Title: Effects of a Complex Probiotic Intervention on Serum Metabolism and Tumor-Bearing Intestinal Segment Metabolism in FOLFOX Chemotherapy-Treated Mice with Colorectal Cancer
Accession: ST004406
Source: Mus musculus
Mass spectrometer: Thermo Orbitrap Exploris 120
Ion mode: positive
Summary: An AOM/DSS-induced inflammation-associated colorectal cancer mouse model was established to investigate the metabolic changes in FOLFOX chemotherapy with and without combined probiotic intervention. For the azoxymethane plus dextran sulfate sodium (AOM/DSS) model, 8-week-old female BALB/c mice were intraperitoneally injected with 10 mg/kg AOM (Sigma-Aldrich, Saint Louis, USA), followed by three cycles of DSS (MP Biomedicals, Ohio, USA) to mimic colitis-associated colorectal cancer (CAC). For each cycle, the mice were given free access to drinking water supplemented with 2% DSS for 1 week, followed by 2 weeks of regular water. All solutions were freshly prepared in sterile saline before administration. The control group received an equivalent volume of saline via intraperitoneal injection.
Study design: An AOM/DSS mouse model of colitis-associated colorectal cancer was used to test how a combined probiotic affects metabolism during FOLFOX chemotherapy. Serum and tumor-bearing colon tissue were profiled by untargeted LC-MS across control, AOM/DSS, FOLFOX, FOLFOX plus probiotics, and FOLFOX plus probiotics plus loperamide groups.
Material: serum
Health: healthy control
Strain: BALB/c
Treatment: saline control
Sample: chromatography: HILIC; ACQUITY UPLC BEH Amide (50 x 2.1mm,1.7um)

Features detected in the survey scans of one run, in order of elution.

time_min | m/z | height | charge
2.73 | 342.170 | 3.4e5 | -
2.73 | 223.084 | 3.1e5 | -
2.73 | 142.035 | 3.0e5 | 1
2.73 | 116.107 | 2.2e5 | -
2.73 | 214.092 | 1.9e5 | -
2.73 | 301.143 | 1.8e5 | -
2.73 | 252.102 | 1.4e5 | -
2.73 | 271.096 | 1.4e5 | -
2.73 | 176.066 | 1.3e5 | -
2.73 | 252.052 | 1.2e5 | -
2.73 | 158.972 | 1.2e5 | -
2.73 | 80.049 | 1.2e5 | -
2.73 | 566.345 | 1.2e5 | -
2.73 | 87.093 | 1.1e5 | -
2.73 | 131.081 | 1.0e5 | -
2.73 | 337.143 | 9.7e4 | -
2.73 | 250.038 | 9.0e4 | -
2.73 | 288.253 | 8.7e4 | -
2.73 | 155.118 | 7.9e4 | -
2.73 | 229.086 | 7.7e4 | -
2.73 | 345.087 | 7.3e4 | -
2.74 | 140.002 | 2.5e6 | 1
2.74 | 152.071 | 9.9e5 | 1
2.74 | 394.115 | 4.8e5 | -
2.74 | 268.129 | 2.6e5 | -
2.74 | 124.024 | 2.0e5 | -
2.74 | 152.079 | 1.5e5 | -
2.74 | 243.053 | 1.2e5 | -
2.74 | 182.075 | 1.1e5 | -
2.74 | 353.088 | 1.0e5 | -
2.74 | 260.053 | 7.5e4 | -
2.74 | 186.112 | 7.3e4 | -
2.75 | 181.028 | 1.3e6 | -
2.75 | 117.048 | 1.1e6 | -
2.75 | 70.065 | 1.1e6 | -
2.75 | 165.051 | 9.2e5 | -
2.75 | 158.012 | 7.2e5 | -
2.75 | 108.056 | 6.7e5 | -
2.75 | 113.071 | 5.1e5 | -
2.75 | 150.112 | 4.9e5 | -
2.75 | 411.050 | 4.4e5 | -
2.75 | 274.274 | 3.4e5 | -
2.75 | 427.024 | 3.4e5 | -
2.75 | 533.152 | 3.3e5 | -
2.75 | 200.023 | 3.0e5 | -
2.75 | 110.071 | 2.5e5 | -
2.75 | 169.076 | 1.9e5 | -
2.75 | 199.999 | 1.9e5 | -
2.75 | 163.050 | 1.7e5 | -
2.75 | 293.063 | 1.6e5 | -
2.75 | 243.984 | 1.5e5 | -
2.75 | 192.113 | 1.5e5 | -
2.75 | 128.082 | 1.4e5 | -
2.75 | 81.045 | 1.4e5 | -
2.75 | 87.055 | 1.3e5 | -
2.75 | 228.010 | 1.2e5 | -
2.75 | 349.166 | 1.1e5 | -
2.75 | 187.047 | 8.6e4 | -
2.75 | 166.051 | 8.5e4 | -
2.75 | 186.066 | 7.2e4 | -
2.75 | 106.086 | 6.4e4 | -
2.77 | 191.081 | 2.2e6 | 1
2.77 | 276.181 | 1.1e6 | -
2.77 | 191.105 | 1.1e6 | -
2.77 | 72.081 | 9.4e5 | -
2.77 | 74.096 | 9.2e5 | -
2.77 | 84.081 | 6.4e5 | -
2.77 | 83.060 | 5.9e5 | -
2.77 | 231.134 | 5.6e5 | -
2.77 | 174.079 | 4.6e5 | -
2.77 | 98.975 | 4.6e5 | -
2.77 | 349.073 | 4.6e5 | -
2.77 | 365.047 | 4.3e5 | -
2.77 | 199.001 | 3.5e5 | -
2.77 | 98.071 | 2.6e5 | -
2.77 | 175.086 | 2.6e5 | -
2.77 | 97.076 | 2.5e5 | -
2.77 | 517.174 | 2.1e5 | -
2.77 | 145.076 | 1.9e5 | -
2.77 | 144.113 | 1.8e5 | -
2.77 | 125.071 | 1.7e5 | -
2.77 | 97.040 | 1.6e5 | -
2.77 | 136.062 | 1.2e5 | -
2.77 | 126.066 | 1.2e5 | -
2.77 | 260.176 | 1.1e5 | -
2.77 | 198.124 | 1.1e5 | -
2.77 | 143.081 | 9.2e4 | -
2.77 | 166.097 | 9.0e4 | -
2.77 | 350.112 | 8.2e4 | -
2.77 | 150.063 | 6.8e4 | -
2.77 | 175.985 | 6.5e4 | -
2.77 | 238.191 | 6.4e4 | -
2.77 | 169.108 | 6.3e4 | -
2.78 | 253.116 | 1.6e6 | -
2.78 | 196.023 | 1.4e6 | -
2.78 | 203.081 | 1.3e6 | 1
2.78 | 237.098 | 1.3e6 | 1
2.78 | 161.071 | 1.0e6 | -
2.78 | 89.071 | 8.7e5 | -
2.78 | 269.090 | 6.1e5 | -
2.78 | 233.063 | 6.0e5 | -
2.78 | 246.134 | 4.1e5 | -
2.78 | 165.066 | 3.7e5 | -
2.78 | 221.042 | 3.5e5 | -
2.78 | 176.071 | 3.4e5 | -
2.78 | 86.060 | 3.3e5 | -
2.78 | 148.097 | 2.8e5 | -
2.78 | 129.066 | 2.6e5 | -
2.78 | 260.074 | 2.5e5 | -
2.78 | 302.160 | 2.4e5 | -
2.78 | 172.063 | 2.2e5 | -
2.78 | 150.078 | 2.0e5 | -
2.78 | 112.062 | 1.8e5 | -
2.78 | 245.066 | 1.7e5 | -
2.78 | 162.055 | 1.6e5 | -
2.78 | 126.990 | 1.6e5 | -
2.78 | 261.144 | 1.6e5 | -
2.78 | 332.134 | 1.5e5 | -
2.78 | 185.071 | 1.5e5 | -
2.78 | 85.027 | 1.2e5 | -
2.78 | 262.119 | 1.1e5 | -
2.78 | 206.093 | 1.1e5 | -
2.78 | 345.135 | 1.1e5 | -
2.78 | 261.040 | 9.9e4 | -
2.78 | 559.117 | 9.7e4 | -
2.78 | 216.134 | 8.8e4 | -
2.78 | 172.087 | 8.6e4 | -
2.78 | 363.146 | 8.4e4 | -
2.78 | 75.055 | 8.1e4 | -
2.78 | 189.135 | 7.4e4 | -
2.79 | 224.113 | 2.2e6 | 1
2.79 | 230.139 | 2.1e6 | -
2.79 | 180.049 | 1.8e6 | -
2.79 | 246.095 | 1.2e6 | -
2.79 | 430.317 | 9.7e5 | -
2.79 | 206.102 | 7.3e5 | -
2.79 | 255.074 | 5.4e5 | -
2.79 | 307.026 | 4.7e5 | -
2.79 | 262.069 | 2.7e5 | -
2.79 | 174.055 | 2.3e5 | -
2.79 | 188.082 | 1.9e5 | -
2.79 | 323.000 | 1.7e5 | -
2.79 | 266.173 | 1.6e5 | -
2.79 | 114.055 | 1.6e5 | -
2.79 | 177.069 | 9.4e4 | -
2.79 | 112.050 | 9.3e4 | -
2.79 | 252.157 | 8.7e4 | -
2.79 | 124.050 | 7.5e4 | -
2.79 | 288.155 | 7.3e4 | -
2.80 | 239.100 | 1.8e6 | 1
2.80 | 566.143 | 1.4e6 | 1
2.80 | 492.089 | 5.4e5 | -
2.80 | 267.095 | 5.3e5 | -
2.80 | 85.028 | 4.6e5 | -
2.80 | 402.057 | 4.3e5 | -
2.80 | 115.061 | 3.5e5 | -
2.80 | 98.035 | 2.8e5 | -
2.80 | 283.069 | 2.5e5 | -
2.80 | 265.592 | 2.4e5 | -
2.80 | 307.062 | 2.3e5 | -
2.80 | 477.213 | 2.2e5 | -
2.80 | 217.118 | 2.1e5 | -
2.80 | 296.021 | 1.9e5 | -
2.80 | 364.177 | 1.6e5 | -
2.80 | 347.150 | 1.4e5 | -
2.80 | 188.092 | 1.3e5 | -
2.80 | 306.031 | 1.2e5 | -
2.80 | 245.112 | 1.2e5 | -
2.80 | 548.162 | 1.1e5 | -
2.80 | 585.096 | 1.1e5 | -
2.80 | 403.105 | 1.0e5 | -
2.80 | 289.072 | 9.0e4 | -
2.80 | 457.162 | 8.7e4 | -
2.80 | 759.218 | 8.5e4 | -
2.80 | 429.210 | 7.1e4 | -
2.80 | 113.046 | 6.7e4 | -
2.81 | 582.121 | 3.3e6 | 1
2.81 | 462.077 | 3.1e6 | 1
2.81 | 435.058 | 2.2e6 | 1
2.81 | 282.013 | 2.0e6 | -
2.81 | 279.039 | 1.6e6 | 1
2.81 | 220.557 | 1.4e6 | -
2.81 | 323.040 | 1.2e6 | -
2.81 | 384.101 | 1.1e6 | -
2.81 | 282.087 | 1.1e6 | -
2.81 | 263.061 | 9.9e5 | -
2.81 | 278.574 | 7.9e5 | 2
2.81 | 419.080 | 6.9e5 | -
2.81 | 281.071 | 6.8e5 | -
2.81 | 266.036 | 6.7e5 | -
2.81 | 294.069 | 6.5e5 | -
2.81 | 446.100 | 5.8e5 | -
2.81 | 244.058 | 5.7e5 | -
2.81 | 291.564 | 5.3e5 | -
2.81 | 587.131 | 5.1e5 | -
2.81 | 151.039 | 4.7e5 | -
2.81 | 191.039 | 4.6e5 | -
2.81 | 380.108 | 4.5e5 | -
2.81 | 116.047 | 4.2e5 | -
2.81 | 459.103 | 4.1e5 | -
2.81 | 192.055 | 4.0e5 | -
2.81 | 399.080 | 4.0e5 | -
2.81 | 386.147 | 3.9e5 | -
2.81 | 244.079 | 3.5e5 | -
2.81 | 219.019 | 3.2e5 | -
2.81 | 400.569 | 3.1e5 | -
2.81 | 348.078 | 3.0e5 | -
2.81 | 300.024 | 3.0e5 | -
2.81 | 421.078 | 2.8e5 | -
2.81 | 184.003 | 2.7e5 | -
2.81 | 158.996 | 2.6e5 | -
2.81 | 301.061 | 2.5e5 | -
2.81 | 292.073 | 2.3e5 | -
2.81 | 528.141 | 2.2e5 | -
2.81 | 143.019 | 1.9e5 | -
2.81 | 544.118 | 1.9e5 | -
2.81 | 182.033 | 1.7e5 | -
2.81 | 339.060 | 1.6e5 | -
2.81 | 309.049 | 1.6e5 | -
2.81 | 292.051 | 1.5e5 | -
2.81 | 342.035 | 1.4e5 | -
2.81 | 184.046 | 1.3e5 | -
2.81 | 439.073 | 1.3e5 | -
2.81 | 139.531 | 1.3e5 | -
2.81 | 142.976 | 1.2e5 | -
2.81 | 586.138 | 1.1e5 | -
2.81 | 385.150 | 1.1e5 | -
2.81 | 370.041 | 1.1e5 | -
2.81 | 219.047 | 9.1e4 | -
2.81 | 202.180 | 6.6e4 | -
2.81 | 252.207 | 6.6e4 | -
2.82 | 383.116 | 1.6e6 | 1
2.82 | 245.149 | 3.0e5 | -
2.82 | 286.107 | 2.8e5 | -
2.82 | 364.055 | 2.5e5 | -
2.82 | 254.994 | 1.1e5 | -
2.82 | 409.111 | 1.0e5 | -
2.82 | 99.055 | 1.0e5 | -
2.82 | 187.079 | 8.2e4 | -
2.82 | 250.178 | 7.4e4 | -
2.82 | 160.987 | 6.3e4 | -
2.82 | 224.089 | 5.9e4 | -
2.83 | 552.330 | 1.3e6 | -
2.83 | 278.077 | 1.1e6 | -
2.83 | 274.570 | 8.2e5 | -
2.83 | 363.090 | 7.0e5 | 1
2.83 | 140.068 | 6.6e5 | -
2.83 | 256.095 | 5.7e5 | 1
2.83 | 542.317 | 4.6e5 | -
2.83 | 117.102 | 3.1e5 | -
2.83 | 156.042 | 2.5e5 | -
2.83 | 212.114 | 2.4e5 | -
2.83 | 286.090 | 2.4e5 | -
2.83 | 386.124 | 2.1e5 | -
2.83 | 288.087 | 1.9e5 | -
2.83 | 130.526 | 1.5e5 | -
2.83 | 302.064 | 1.3e5 | -
2.83 | 492.203 | 1.1e5 | -
2.83 | 318.059 | 9.8e4 | -
2.83 | 291.033 | 9.4e4 | -
2.83 | 197.140 | 8.4e4 | -
2.84 | 104.053 | 3.0e6 | 1
2.84 | 277.089 | 2.3e6 | -
2.84 | 390.106 | 2.2e6 | -
2.84 | 406.080 | 1.7e6 | -
2.84 | 524.096 | 1.0e6 | -
2.84 | 259.115 | 1.0e6 | -
2.84 | 262.552 | 8.5e5 | -
2.84 | 359.125 | 6.0e5 | 1
2.84 | 293.064 | 5.8e5 | -
2.84 | 530.830 | 5.5e5 | -
2.84 | 111.016 | 4.9e5 | -
2.84 | 409.074 | 4.5e5 | -
2.84 | 102.055 | 4.5e5 | -
2.84 | 346.223 | 4.4e5 | -
2.84 | 294.050 | 3.1e5 | -
2.84 | 319.103 | 2.6e5 | -
2.84 | 103.087 | 2.1e5 | -
2.84 | 218.064 | 1.9e5 | -
2.84 | 74.060 | 1.8e5 | -
2.84 | 243.074 | 1.4e5 | -
2.84 | 230.063 | 1.4e5 | -
2.84 | 330.098 | 1.4e5 | -
2.84 | 87.026 | 1.3e5 | -
2.84 | 215.139 | 1.3e5 | -
2.84 | 304.061 | 1.0e5 | -
2.84 | 386.288 | 1.0e5 | -
2.84 | 265.116 | 7.9e4 | -
2.84 | 346.072 | 6.0e4 | -
2.85 | 102.037 | 5.3e5 | -
2.85 | 348.135 | 2.2e5 | -
2.85 | 264.062 | 2.0e5 | -
2.85 | 202.069 | 1.7e5 | -
2.85 | 116.082 | 1.7e5 | -
2.85 | 265.059 | 1.5e5 | -
2.85 | 397.080 | 8.8e4 | -
2.85 | 191.139 | 8.7e4 | -
2.87 | 221.092 | 1.4e6 | 1
2.87 | 148.097 | 1.3e6 | -
2.87 | 239.100 | 1.2e6 | -
2.87 | 121.040 | 4.9e5 | -
2.87 | 255.074 | 4.3e5 | -
2.87 | 297.120 | 4.2e5 | -
2.87 | 249.085 | 3.6e5 | -
2.87 | 144.982 | 3.2e5 | -
2.87 | 184.073 | 2.5e5 | -
2.87 | 161.128 | 1.7e5 | -
2.87 | 170.092 | 1.2e5 | -
2.87 | 518.323 | 8.1e4 | -
2.88 | 626.081 | 3.2e6 | 1
2.88 | 773.077 | 2.3e6 | 1
2.88 | 751.096 | 1.7e6 | -
2.88 | 163.978 | 1.4e6 | -
2.88 | 398.033 | 1.3e6 | -
2.88 | 376.051 | 1.3e6 | -
2.88 | 120.048 | 1.1e6 | -
2.88 | 108.011 | 1.1e6 | -
2.88 | 876.110 | 1.0e6 | -
2.88 | 133.097 | 7.1e5 | -
2.88 | 218.092 | 6.4e5 | 1
2.88 | 648.063 | 6.2e5 | 1
2.88 | 127.021 | 5.4e5 | -
2.88 | 753.092 | 4.8e5 | -
2.88 | 585.555 | 4.1e5 | 1
2.88 | 236.103 | 3.8e5 | -
2.88 | 101.071 | 3.7e5 | -
2.88 | 1023.105 | 3.6e5 | -
2.88 | 699.577 | 3.4e5 | 2
2.88 | 237.087 | 2.9e5 | -
2.88 | 234.087 | 2.6e5 | -
2.88 | 115.087 | 2.4e5 | -
2.88 | 957.590 | 2.1e5 | -
2.88 | 273.018 | 2.1e5 | -
2.88 | 835.582 | 1.8e5 | -
2.88 | 130.050 | 1.8e5 | -
2.88 | 1020.091 | 1.7e5 | -
2.88 | 129.102 | 1.6e5 | -
2.88 | 541.018 | 1.6e5 | -
2.88 | 265.093 | 1.2e5 | -
2.88 | 192.066 | 1.0e5 | -
2.88 | 375.145 | 9.5e4 | -
2.89 | 523.049 | 2.2e6 | 1
2.89 | 156.077 | 1.0e6 | -
2.89 | 116.071 | 7.4e5 | -
2.89 | 114.066 | 5.5e5 | -
2.89 | 707.563 | 4.7e5 | -
2.89 | 770.070 | 3.7e5 | -
2.89 | 832.577 | 3.2e5 | 1
2.89 | 219.076 | 3.1e5 | -
2.89 | 896.083 | 2.9e5 | 1
2.89 | 762.084 | 2.7e5 | -
2.89 | 255.134 | 2.6e5 | -
2.89 | 145.097 | 2.6e5 | -
2.89 | 127.019 | 2.4e5 | -
2.89 | 710.569 | 2.3e5 | 1
2.89 | 150.000 | 2.2e5 | -
2.89 | 700.576 | 2.2e5 | -
2.89 | 895.084 | 2.2e5 | -
2.89 | 781.062 | 2.1e5 | 2
2.89 | 235.071 | 1.9e5 | -
2.89 | 309.166 | 1.5e5 | -
2.89 | 183.113 | 1.2e5 | -
2.89 | 269.057 | 1.2e5 | -
2.89 | 782.565 | 1.2e5 | -
2.89 | 762.585 | 9.9e4 | -
2.89 | 391.137 | 9.2e4 | -
2.89 | 252.098 | 8.8e4 | -
2.89 | 112.050 | 8.5e4 | -
2.90 | 143.118 | 1.5e6 | -
2.90 | 171.076 | 1.2e6 | -
2.90 | 582.547 | 1.1e6 | 1
2.90 | 122.081 | 8.1e5 | -
2.90 | 645.055 | 6.5e5 | 1
2.90 | 162.076 | 6.4e5 | -
2.90 | 249.098 | 4.8e5 | -
2.90 | 574.559 | 4.1e5 | -
2.90 | 593.539 | 3.8e5 | 1
2.90 | 583.048 | 3.7e5 | -
2.90 | 250.080 | 3.2e5 | -
2.90 | 656.046 | 3.1e5 | 2
2.90 | 168.077 | 3.0e5 | -
2.90 | 637.071 | 2.8e5 | -
2.90 | 190.082 | 2.7e5 | -
2.90 | 274.165 | 2.6e5 | -
2.90 | 718.554 | 2.5e5 | 1
2.90 | 763.082 | 2.4e5 | -
2.90 | 144.066 | 2.1e5 | -
2.90 | 266.054 | 2.0e5 | -
2.90 | 84.044 | 1.9e5 | -
2.90 | 88.039 | 1.8e5 | -
2.90 | 227.103 | 1.8e5 | -
2.90 | 183.076 | 1.4e5 | -
2.90 | 709.062 | 1.4e5 | -
2.90 | 127.123 | 1.3e5 | -
2.90 | 228.134 | 8.3e4 | -
2.91 | 89.035 | 1.5e6 | -
2.91 | 180.087 | 1.3e6 | -
2.91 | 396.524 | 1.2e6 | -
2.91 | 332.518 | 1.2e6 | -
2.91 | 397.021 | 1.1e6 | -
